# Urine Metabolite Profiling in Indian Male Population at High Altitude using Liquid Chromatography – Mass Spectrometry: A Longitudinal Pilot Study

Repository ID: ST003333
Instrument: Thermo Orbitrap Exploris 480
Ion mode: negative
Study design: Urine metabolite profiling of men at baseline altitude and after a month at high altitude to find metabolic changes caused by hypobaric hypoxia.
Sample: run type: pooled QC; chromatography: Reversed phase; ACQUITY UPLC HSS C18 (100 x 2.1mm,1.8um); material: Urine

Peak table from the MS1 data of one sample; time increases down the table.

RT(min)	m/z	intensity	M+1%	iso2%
6.84	825.3155	4.5e6	-	-
6.84	359.0428	4.4e6	-	-
6.84	393.0636	4.3e6	-	-
6.84	360.1584	4.1e6	-	-
6.84	471.1855	3.9e6	-	-
6.84	319.0813	3.8e6	-	-
6.84	839.2948	3.6e6	-	-
6.84	340.1753	3.1e6	-	-
6.84	801.3517	2.8e6	-	-
6.84	251.1280	2.3e6	-	-
6.84	819.3622	2.2e6	-	-
6.85	307.1323	1.8e7	-	-
6.85	827.3312	1.4e7	42	-
6.85	871.3577	9.6e6	48	-
6.85	741.2773	8.8e6	-	-
6.85	478.2358	8.0e6	-	-
6.85	226.0171	6.8e6	-	-
6.85	765.2588	6.3e6	-	-
6.85	841.3107	5.7e6	-	-
6.85	815.3318	5.6e6	-	-
6.85	259.1177	5.2e6	-	-
6.85	869.3774	4.9e6	-	-
6.85	799.3009	4.6e6	-	-
6.85	929.4356	4.5e6	-	-
6.85	228.1234	4.4e6	-	-
6.85	322.1319	3.6e6	-	-
6.85	428.1733	3.2e6	-	-
6.85	627.1731	3.0e6	-	-
6.85	266.1059	2.8e6	-	-
6.85	145.0866	2.8e6	-	-
6.85	889.4039	2.5e6	-	-
6.85	803.3683	2.5e6	-	-
6.85	871.3932	2.3e6	-	-
6.85	407.2272	2.2e6	-	-
6.87	206.0815	1.5e7	-	-
6.87	206.9517	1.0e7	-	-
6.87	194.0452	9.0e6	-	-
6.87	391.1596	8.4e6	-	-
6.87	885.3732	4.3e6	-	-
6.87	489.1960	3.8e6	-	-
6.87	343.1749	3.4e6	-	-
6.87	316.1213	3.4e6	-	-
6.87	450.1756	3.3e6	-	-
6.87	282.1337	3.3e6	-	-
6.87	208.9488	3.0e6	-	-
6.87	419.2272	3.0e6	-	-
6.87	787.3375	2.6e6	-	-
6.87	773.3399	2.5e6	-	-
6.87	571.1475	2.4e6	-	-
6.87	311.0220	2.4e6	-	-
6.87	381.1542	2.3e6	-	-
6.87	424.1423	2.3e6	-	-
6.89	447.2219	1.3e7	-	-
6.89	459.1856	1.3e7	22	-
6.89	387.0740	9.1e6	-	-
6.89	320.1527	9.0e6	-	-
6.89	419.1908	7.4e6	-	-
6.89	411.1104	7.3e6	-	-
6.89	335.0762	6.7e6	-	-
6.89	543.2797	6.4e6	-	-
6.89	149.0604	4.5e6	-	-
6.89	222.9732	4.0e6	-	-
6.89	357.1364	3.5e6	-	-
6.89	421.2066	2.4e6	-	-
6.89	265.0742	2.2e6	-	-
6.90	363.1647	1.8e7	21	-
6.90	431.2269	1.7e7	23	-
6.90	665.2066	1.5e7	-	-
6.90	479.2270	1.5e7	-	-
6.90	363.2011	1.5e7	17	-
6.90	375.2010	1.3e7	19	-
6.90	407.0639	1.1e7	-	-
6.90	370.1315	1.1e7	-	-
6.90	295.1177	1.0e7	-	-
6.90	386.1265	9.0e6	-	-
6.90	537.2322	7.6e6	-	-
6.90	308.0336	7.2e6	-	-
6.90	229.0349	4.8e6	-	-
6.90	701.2643	4.6e6	-	-
6.90	381.1000	4.5e6	-	-
6.90	303.1439	4.5e6	-	-
6.90	413.1439	4.4e6	-	-
6.90	483.1855	4.3e6	-	-
6.90	269.1021	4.2e6	-	-
6.90	515.1507	3.8e6	-	-
6.90	281.1497	3.7e6	-	-
6.90	771.3059	3.6e6	-	-
6.90	315.1439	3.1e6	-	-
6.90	331.0846	3.0e6	-	-
6.90	511.2168	3.0e6	-	-
6.90	402.1836	2.5e6	-	-
6.90	405.2115	2.1e6	-	-
6.92	475.2168	1.2e7	27	-
6.92	281.0691	8.6e6	-	-
6.92	357.1906	7.4e6	-	-
6.92	396.1107	7.1e6	-	-
6.92	767.3113	6.3e6	49	-
6.92	435.1856	6.2e6	-	-
6.92	275.0520	5.8e6	-	-
6.92	343.1386	3.6e6	-	-
6.92	527.2842	3.6e6	-	-
6.92	487.1608	3.3e6	-	-
6.92	293.1495	2.8e6	-	-
6.92	342.1369	2.7e6	-	-
6.92	352.1753	2.4e6	-	-
6.92	387.2374	2.3e6	-	-
6.94	387.2009	9.9e6	-	-
6.94	229.0168	9.3e6	-	-
6.94	273.1334	7.2e6	-	-
6.94	250.0568	6.8e6	-	-
6.94	329.1707	5.9e6	-	-
6.94	881.3782	4.9e6	-	-
6.94	185.1177	3.6e6	-	-
6.94	303.2167	3.1e6	-	-
6.94	247.0272	2.8e6	-	-
6.94	519.2430	2.4e6	-	-
6.94	290.1058	2.3e6	-	-
6.96	162.0225	1.4e7	-	-
6.96	309.0395	1.3e7	-	-
6.96	297.0969	1.0e7	-	-
6.96	284.1494	6.4e6	-	-
6.96	741.2588	6.3e6	-	-
6.96	548.3056	5.6e6	-	-
6.96	943.4140	3.2e6	-	-
6.96	469.2174	2.9e6	-	-
6.96	448.2254	2.8e6	-	-
6.96	265.1071	2.4e6	-	-
6.96	335.1701	2.4e6	-	-
6.97	285.1334	1.6e7	16	-
6.97	206.0815	1.1e7	-	-
6.97	813.3521	6.8e6	51	-
6.97	815.3681	5.2e6	57	-
6.97	349.0585	5.1e6	-	-
6.97	261.0429	5.0e6	-	-
6.97	532.1839	4.7e6	-	-
6.97	710.3373	4.6e6	-	-
6.97	349.1491	4.3e6	-	-
6.97	857.4110	3.9e6	-	-
6.97	441.1208	3.8e6	-	-
6.97	969.4668	3.5e6	44	-
6.97	777.3522	3.4e6	-	-
6.97	420.1683	2.8e6	-	-
6.99	841.3105	1.5e7	-	-
6.99	243.0324	1.5e7	-	-
6.99	425.1439	1.2e7	-	-
6.99	462.1754	1.0e7	-	-
6.99	309.0963	8.4e6	-	-
6.99	483.2582	5.5e6	-	-
6.99	297.1333	4.6e6	-	-
6.99	443.1729	4.3e6	-	-
6.99	279.1228	3.9e6	-	-
6.99	485.1468	3.8e6	-	-
6.99	817.3836	3.7e6	-	-
6.99	370.1857	3.4e6	-	-
6.99	789.3526	3.3e6	-	-
6.99	229.1073	2.9e6	-	-
6.99	504.2515	2.2e6	-	-
7.01	525.2687	1.7e7	29	-
7.01	873.3733	1.3e7	-	-
7.01	398.1264	9.5e6	-	-
7.01	317.0690	9.2e6	-	-
7.01	861.4094	8.3e6	45	-
7.01	291.0898	7.7e6	-	-
7.01	290.9992	7.6e6	-	-
7.01	521.2587	7.0e6	-	-
7.01	231.0324	6.6e6	-	-
7.01	429.0482	6.2e6	-	-
7.01	845.3782	4.1e6	-	-
7.01	421.1256	3.4e6	-	-
7.01	535.3105	3.1e6	-	-
7.01	289.0742	3.0e6	-	-
7.01	789.3156	2.5e6	-	-
7.01	981.4300	2.5e6	-	-
7.01	843.3623	2.3e6	-	-
7.01	748.3508	2.3e6	-	-
7.02	975.4769	1.8e7	-	-
7.02	693.2411	1.8e7	31	-
7.02	423.1104	1.0e7	22	-
7.02	355.1022	8.5e6	-	-
7.02	193.0500	7.5e6	-	-
7.02	224.0610	6.6e6	-	-
7.02	179.0707	6.4e6	-	-
7.02	414.1213	6.2e6	-	-
7.02	865.4045	6.0e6	-	-
7.02	582.1995	5.3e6	-	-
7.02	487.2168	4.8e6	-	-
7.02	745.3267	4.5e6	-	-
7.02	318.1368	4.4e6	-	-
7.02	757.2897	3.6e6	-	-
7.02	329.1594	3.3e6	-	-
7.02	865.3475	2.8e6	-	-
7.02	698.2830	2.6e6	-	-
7.04	635.2535	1.4e7	26	-
7.04	281.1021	1.2e7	-	-
7.04	742.3997	9.9e6	-	-
7.04	325.1282	9.9e6	20	-
7.04	371.1334	9.6e6	-	-
7.04	859.3940	7.0e6	50	-
7.04	364.0484	4.4e6	-	-
7.04	547.2742	3.8e6	-	-
